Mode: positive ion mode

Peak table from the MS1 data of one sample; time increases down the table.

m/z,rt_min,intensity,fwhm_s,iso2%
476.428,15.31,5.6e1,3,-
632.604,15.31,5.6e1,7,-
475.413,15.31,5.6e1,11,-
629.509,15.31,4.1e1,5,-
564.553,15.31,9.3e1,7,-
584.490,15.31,8.5e1,5,-
580.584,15.31,7.2e1,8,-
498.502,15.31,7.2e1,5,-
558.511,15.31,6.9e1,4,-
465.416,15.31,5.9e1,5,-
596.623,15.31,5.0e1,5,-
411.361,15.31,4.8e1,10,-
605.576,15.31,4.1e1,6,-
483.464,15.32,6.7e1,10,-
601.516,15.32,5.2e1,4,-
646.642,15.32,4.4e1,3,-
448.391,15.32,3.9e1,11,-
730.574,15.32,3.6e1,4,-
421.355,15.33,5.6e1,23,-
551.536,15.33,5.1e1,11,-
158.971,15.33,4.7e1,4,-
579.574,15.33,4.5e1,5,-
648.658,15.33,4.4e1,3,-
790.601,15.33,4.3e1,10,-
595.609,15.33,3.2e1,8,-
535.510,15.34,6.8e1,6,-
582.604,15.34,5.5e1,6,-
357.263,15.34,5.1e1,3,-
425.369,15.34,4.5e1,4,-
662.672,15.34,3.8e1,3,-
372.108,15.34,3.6e1,5,-
427.397,15.34,3.4e1,3,-
544.488,15.35,8.0e1,23,-
525.516,15.35,6.1e1,6,-
716.564,15.35,5.7e1,10,-
531.474,15.35,5.7e1,7,-
463.407,15.35,4.7e1,5,-
415.305,15.35,4.5e1,8,-
256.913,15.35,3.8e1,6,-
461.383,15.35,3.7e1,3,-
354.293,15.35,3.4e1,8,-
371.111,15.36,8.5e1,4,-
529.433,15.36,7.7e1,8,-
549.524,15.36,6.1e1,6,-
539.532,15.36,5.5e1,3,-
554.188,15.36,4.3e1,6,-
448.384,15.36,4.0e1,4,-
751.527,15.36,2.9e1,3,-
466.426,15.37,1.1e2,7,-
445.335,15.37,6.9e1,9,-
554.464,15.37,6.8e1,7,-
484.494,15.37,6.8e1,17,-
575.531,15.37,5.6e1,10,-
676.671,15.37,4.5e1,7,-
660.516,15.37,4.2e1,2,-
439.401,15.37,4.2e1,7,-
644.499,15.37,4.2e1,5,-
457.356,15.37,3.7e1,4,-
159.973,15.37,3.0e1,9,-
478.441,15.37,8.8e1,29,-
563.529,15.37,5.7e1,6,-
456.454,15.37,5.5e1,7,-
624.636,15.37,5.1e1,5,-
138.987,15.37,3.0e1,4,-
468.457,15.38,1.0e2,19,-
566.568,15.38,9.9e1,13,-
525.531,15.38,5.7e1,4,-
540.547,15.38,5.6e1,20,-
616.473,15.38,5.4e1,7,-
527.446,15.38,5.4e1,4,-
158.968,15.38,4.9e1,4,-
747.577,15.38,4.6e1,15,-
678.700,15.38,3.2e1,5,-
300.903,15.38,3.2e1,7,-
560.521,15.39,9.3e1,20,-
511.500,15.39,8.0e1,5,-
594.592,15.39,8.0e1,6,-
504.461,15.39,7.9e1,2,-
608.618,15.39,6.5e1,20,-
579.568,15.39,5.7e1,7,-
503.430,15.39,5.5e1,11,-
149.026,15.39,5.2e1,56,-
630.603,15.39,4.9e1,4,-
616.595,15.39,4.6e1,14,-
621.617,15.39,4.3e1,10,-
302.901,15.39,4.2e1,13,-
140.964,15.39,3.5e1,9,-
163.991,15.39,3.2e1,3,-
530.475,15.40,7.6e1,7,-
441.353,15.40,7.5e1,3,-
622.629,15.40,6.7e1,7,-
511.511,15.40,6.1e1,5,-
585.502,15.40,5.5e1,3,-
447.367,15.40,5.3e1,7,-
491.429,15.40,4.8e1,6,-
409.362,15.40,4.6e1,17,-
500.422,15.40,3.7e1,10,-
427.380,15.40,3.7e1,8,-
631.604,15.40,3.6e1,6,-
102.093,15.40,3.1e1,8,-
424.373,15.41,9.9e1,35,-
545.484,15.41,5.2e1,6,-
449.388,15.41,4.6e1,3,-
644.626,15.41,4.6e1,6,-
433.349,15.41,4.6e1,5,-
426.402,15.41,4.0e1,3,-
420.358,15.41,3.3e1,6,-
339.275,15.41,3.2e1,5,-
518.475,15.42,1.0e2,33,-
556.463,15.42,9.4e1,12,-
618.590,15.42,6.8e1,6,-
533.494,15.42,6.7e1,5,-
599.509,15.42,4.9e1,3,-
426.409,15.42,3.9e1,6,-
575.413,15.42,3.3e1,4,-
656.593,15.42,5.5e1,4,-
494.818,15.42,5.4e1,30,-
461.382,15.42,4.8e1,6,-
700.575,15.42,4.6e1,6,-
407.340,15.42,4.6e1,7,-
368.317,15.42,4.1e1,10,-
513.525,15.42,3.8e1,5,-
688.677,15.42,3.2e1,7,-
512.418,15.43,7.4e1,6,-
746.572,15.43,7.0e1,28,-
605.584,15.43,4.9e1,7,-
457.349,15.43,3.8e1,2,-
514.446,15.43,3.7e1,3,-
633.616,15.43,3.6e1,4,-
282.282,15.43,3.3e1,6,-
270.283,15.43,3.0e1,11,-
145.958,15.44,7.1e1,32,-
483.473,15.44,6.7e1,6,-
662.656,15.44,4.9e1,5,-
577.545,15.44,4.4e1,3,-
488.425,15.44,4.3e1,3,-
172.988,15.44,3.9e1,6,-
467.358,15.44,3.1e1,5,-
509.488,15.45,8.7e1,11,-
495.475,15.45,8.1e1,20,-
571.484,15.45,7.8e1,7,-
422.373,15.45,7.5e1,3,-
453.790,15.45,5.0e1,18,-
517.449,15.45,4.9e1,3,-
158.966,15.45,4.5e1,4,-
619.596,15.45,4.4e1,6,-
664.666,15.45,4.4e1,8,-
607.606,15.45,3.6e1,6,-
300.900,15.45,3.3e1,3,-
525.517,15.46,7.7e1,9,-
286.908,15.46,5.6e1,22,-
477.420,15.46,5.2e1,10,-
415.308,15.46,4.7e1,5,-
610.628,15.46,4.6e1,4,-
573.528,15.46,3.8e1,6,-
499.508,15.46,3.7e1,10,-
634.633,15.47,7.0e1,9,-
612.530,15.47,5.6e1,4,-
616.581,15.47,5.6e1,6,-
559.499,15.47,5.5e1,9,-
593.582,15.47,5.3e1,11,-
463.406,15.47,5.1e1,4,-
744.586,15.47,3.5e1,3,-
377.323,15.47,3.5e1,6,-
551.534,15.47,8.0e1,5,-
284.913,15.47,7.8e1,20,-
533.494,15.47,7.7e1,3,-
422.381,15.47,6.9e1,5,-
618.602,15.47,6.7e1,16,-
465.415,15.47,6.6e1,9,-
608.613,15.47,6.4e1,3,-
435.364,15.47,6.3e1,11,-
437.382,15.47,6.1e1,8,-
790.602,15.47,5.4e1,4,-
672.531,15.47,4.8e1,7,-
429.323,15.47,4.5e1,4,-
564.553,15.48,1.1e2,6,-
452.409,15.48,1.0e2,11,-
582.609,15.48,7.4e1,5,-
511.512,15.48,6.6e1,2,-
642.604,15.48,4.3e1,5,-
579.578,15.48,4.2e1,5,-
419.331,15.48,4.2e1,7,-
575.418,15.48,3.5e1,2,-
367.322,15.48,3.1e1,4,-
514.529,15.48,2.9e1,6,-
558.503,15.49,9.1e1,18,-
521.488,15.49,8.4e1,7,-
590.571,15.49,8.3e1,18,-
632.617,15.49,7.5e1,8,-
516.446,15.49,7.0e1,6,-
622.633,15.49,6.4e1,9,-
485.394,15.49,6.4e1,8,-
436.387,15.49,6.3e1,15,-
539.535,15.49,6.2e1,6,-
561.529,15.49,6.1e1,3,-
638.665,15.49,4.8e1,5,-
446.363,15.49,3.7e1,3,-
159.971,15.49,3.5e1,11,-
715.216,15.49,3.0e1,7,-
484.494,15.50,8.9e1,11,-
490.439,15.50,8.3e1,12,-
617.478,15.50,3.4e1,7,-
423.361,15.51,7.3e1,8,-
408.367,15.51,6.8e1,37,-
380.331,15.51,6.3e1,5,-
499.401,15.51,5.5e1,6,-
659.528,15.51,5.5e1,4,-
449.376,15.51,5.1e1,4,-
644.502,15.51,4.9e1,4,-
460.387,15.51,4.3e1,4,-
393.321,15.51,3.7e1,8,-
690.698,15.51,3.4e1,5,-
142.990,15.52,7.4e1,7,-
113.968,15.52,7.4e1,51,-
241.886,15.52,5.6e1,10,-
245.882,15.52,5.0e1,18,-
599.511,15.52,4.5e1,3,-
419.339,15.52,4.3e1,10,-
597.618,15.52,4.2e1,5,-
287.899,15.52,3.1e1,4,-
560.518,15.53,1.1e2,9,-
271.279,15.53,1.0e2,4,-
544.486,15.53,8.2e1,15,-
461.391,15.53,5.0e1,5,-
474.397,15.53,4.5e1,4,-
351.277,15.53,3.8e1,5,-
688.667,15.53,3.7e1,7,-
717.569,15.53,3.4e1,4,-
751.513,15.53,3.1e1,4,-
580.586,15.53,9.0e1,10,-
544.493,15.53,8.0e1,8,-
554.564,15.53,7.6e1,11,-
624.655,15.53,4.8e1,5,-
158.965,15.53,4.3e1,14,-
744.574,15.53,3.4e1,5,-
420.354,15.53,3.4e1,13,-
542.452,15.54,1.1e2,2,-
335.281,15.54,7.7e1,11,-
481.456,15.54,7.5e1,3,-
450.409,15.54,6.0e1,3,-
501.422,15.54,5.3e1,6,-
447.374,15.54,5.3e1,9,-
621.627,15.54,4.9e1,4,-
660.514,15.54,4.6e1,8,-
505.456,15.55,7.6e1,31,-
540.456,15.55,6.8e1,7,-
435.365,15.55,6.2e1,6,-
450.401,15.55,5.8e1,10,-
491.436,15.55,5.8e1,11,-
447.359,15.55,5.7e1,5,-
469.447,15.55,5.7e1,5,-
553.551,15.55,5.4e1,3,-
397.345,15.55,5.1e1,16,-
577.566,15.55,5.0e1,5,-
273.172,15.55,4.8e1,17,-
425.382,15.55,4.7e1,5,-
609.615,15.55,4.6e1,14,-
523.510,15.56,9.2e1,4,-
509.483,15.56,9.0e1,8,-
498.403,15.56,8.7e1,8,-
545.489,15.56,6.0e1,8,-
448.391,15.56,5.3e1,4,-
670.574,15.56,4.8e1,5,-
434.369,15.56,4.3e1,9,-
637.661,15.56,3.9e1,5,-
661.507,15.56,3.1e1,5,-
352.301,15.56,3.0e1,3,-
551.539,15.57,7.6e1,2,-
619.456,15.57,3.8e1,4,-
588.554,15.58,8.6e1,7,-
525.526,15.58,8.1e1,3,-
563.541,15.58,8.0e1,13,-
527.439,15.58,5.8e1,6,-
554.449,15.58,5.4e1,5,-
616.470,15.58,5.4e1,13,-
630.603,15.58,5.4e1,4,-
688.681,15.58,3.7e1,3,-
704.538,15.58,3.0e1,6,-
602.573,15.58,7.1e1,8,-
541.445,15.58,4.6e1,7,-
407.337,15.58,4.1e1,6,-
300.900,15.58,3.4e1,5,-
791.597,15.58,3.1e1,4,-
542.559,15.58,3.1e1,4,-
615.513,15.59,7.5e1,5,-
465.410,15.59,7.2e1,6,-
636.644,15.59,6.6e1,7,-
577.553,15.59,6.0e1,10,-
619.589,15.59,4.2e1,5,-
486.397,15.59,4.0e1,7,-
412.385,15.59,3.7e1,6,-
608.619,15.60,7.6e1,7,-
423.352,15.60,7.2e1,7,-
575.539,15.60,6.8e1,11,-
621.618,15.60,5.1e1,7,-
409.354,15.60,4.7e1,8,-
567.576,15.60,4.5e1,6,-
698.630,15.60,4.4e1,8,-
429.315,15.60,4.2e1,4,-
313.912,15.60,3.6e1,6,-
647.656,15.60,3.4e1,3,-
663.483,15.60,3.4e1,5,-
485.496,15.60,3.1e1,3,-
481.449,15.61,6.9e1,11,-
476.422,15.61,6.5e1,17,-
596.621,15.61,6.3e1,5,-
462.402,15.61,5.9e1,13,-
581.593,15.61,5.5e1,11,-
394.349,15.61,5.1e1,11,-
291.255,15.61,4.6e1,17,-
513.527,15.61,4.2e1,6,-
442.444,15.61,3.8e1,6,-
639.668,15.61,3.4e1,4,-
704.711,15.61,3.1e1,6,-
542.448,15.62,9.8e1,8,-
594.597,15.62,9.3e1,23,-
338.347,15.62,7.8e1,5,-
453.412,15.62,7.1e1,13,-
531.465,15.62,7.0e1,6,-
456.461,15.62,5.8e1,5,-
483.406,15.62,5.6e1,4,-
684.613,15.62,4.8e1,4,-
500.416,15.62,3.6e1,9,-
302.900,15.62,3.5e1,7,-
472.372,15.62,3.4e1,5,-
518.475,15.63,1.0e2,20,-
606.594,15.63,9.4e1,4,-
533.487,15.63,8.8e1,11,-
634.630,15.63,8.0e1,9,-
464.420,15.63,7.4e1,8,-
513.430,15.63,6.5e1,2,-
746.564,15.63,5.7e1,7,-
587.528,15.63,5.4e1,7,-
533.364,15.63,4.1e1,3,-
313.248,15.63,3.9e1,6,-
633.611,15.63,3.6e1,4,-
611.642,15.63,3.3e1,6,-
565.560,15.64,7.1e1,4,-
517.451,15.64,6.4e1,14,-
678.686,15.64,4.7e1,4,-
149.025,15.64,4.2e1,4,-
471.476,15.64,3.0e1,2,-
495.477,15.64,7.9e1,8,-
598.510,15.64,7.7e1,8,-
545.479,15.64,7.5e1,5,-
622.621,15.64,6.8e1,10,-
746.576,15.64,6.3e1,5,-
447.369,15.64,5.9e1,6,-
415.300,15.64,5.0e1,4,-
790.601,15.64,4.8e1,8,-
688.668,15.64,4.0e1,6,-
580.572,15.65,1.1e2,3,-
504.460,15.65,8.2e1,3,-
563.533,15.65,7.8e1,8,-
519.473,15.65,7.6e1,4,-
616.589,15.65,7.4e1,25,-
441.356,15.65,7.0e1,8,-
573.525,15.65,4.8e1,7,-
415.313,15.65,4.3e1,4,-
349.285,15.65,4.2e1,4,-
588.550,15.66,1.0e2,9,-
559.505,15.66,6.8e1,14,-
623.632,15.66,4.8e1,12,-
456.450,15.66,4.6e1,4,-
377.307,15.66,4.5e1,4,-
533.373,15.66,4.4e1,4,-
460.376,15.66,4.3e1,4,-
444.352,15.66,3.6e1,5,-
747.561,15.66,3.1e1,4,-
549.517,15.67,9.3e1,22,-
366.323,15.67,8.7e1,22,-
490.435,15.67,7.7e1,12,-
380.335,15.67,6.6e1,6,-
599.523,15.67,6.5e1,11,-
449.387,15.67,5.9e1,10,-
142.994,15.67,5.9e1,5,-
474.403,15.67,4.1e1,7,-
217.108,15.67,3.2e1,11,-
584.496,15.68,7.4e1,4,-
596.617,15.68,6.5e1,3,-
451.398,15.68,6.4e1,11,-
411.368,15.68,6.1e1,7,-
553.555,15.68,5.8e1,5,-
384.354,15.68,5.8e1,13,-
473.369,15.68,5.7e1,14,-
439.395,15.68,5.6e1,6,-
397.341,15.68,5.4e1,4,-
527.542,15.68,4.8e1,14,-
790.592,15.68,4.6e1,5,-
569.464,15.68,4.5e1,6,-
336.299,15.68,4.5e1,17,-
672.647,15.68,4.2e1,7,-
537.523,15.69,9.4e1,11,-
636.654,15.69,7.2e1,5,-
582.607,15.69,6.3e1,5,-
541.455,15.69,6.0e1,3,-
363.285,15.69,4.8e1,4,-
595.599,15.69,4.7e1,7,-
163.993,15.69,3.2e1,9,-
